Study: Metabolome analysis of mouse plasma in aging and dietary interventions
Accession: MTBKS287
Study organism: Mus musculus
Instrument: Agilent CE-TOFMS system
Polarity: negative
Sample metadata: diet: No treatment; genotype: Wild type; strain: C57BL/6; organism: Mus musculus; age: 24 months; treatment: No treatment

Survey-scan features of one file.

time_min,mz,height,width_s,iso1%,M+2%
15.38,106.022,1.8e3,18,-,-
15.39,60.167,7.0e3,16,-,-
15.39,73.030,1.6e3,97,-,-
15.42,696.034,1.5e3,26,-,-
15.43,58.812,4.2e3,5,-,-
15.43,61.547,1.8e3,6,-,-
15.43,89.022,1.7e3,13,-,-
15.44,59.980,1.2e4,4,-,-
15.44,120.244,6.2e3,5,-,-
15.44,58.942,4.9e3,7,-,-
15.44,60.737,3.2e3,4,-,-
15.44,60.759,3.2e3,7,-,-
15.44,118.137,2.2e3,7,-,-
15.44,155.001,1.4e3,6,-,-
15.45,58.938,4.7e3,5,-,-
15.45,120.652,3.8e3,5,-,-
15.45,92.376,2.5e3,11,-,-
15.45,116.038,1.9e3,10,-,-
15.46,60.244,6.1e3,5,-,-
15.46,91.038,3.1e3,4,-,-
15.46,77.024,2.3e3,4,-,-
15.47,60.167,7.4e3,17,-,-
15.47,60.185,6.8e3,4,-,-
15.47,60.203,6.4e3,5,-,-
15.47,116.034,2.1e3,10,-,-
15.47,75.980,2.0e3,57,-,-
15.48,121.318,2.3e3,5,-,-
15.49,61.114,2.9e3,7,-,-
15.51,129.054,4.8e3,10,-,-
15.51,61.309,2.1e3,5,-,-
15.52,60.090,1.0e4,4,-,-
15.52,128.037,5.3e3,10,-,-
15.53,59.892,8.6e3,6,-,-
15.53,61.282,2.3e3,10,-,-
15.53,118.199,2.1e3,5,-,-
15.54,92.291,2.9e3,7,-,-
15.55,58.732,4.3e3,6,-,-
15.55,194.984,1.6e3,9,-,-
15.56,92.248,2.9e3,5,-,-
15.56,61.830,1.5e3,7,-,-
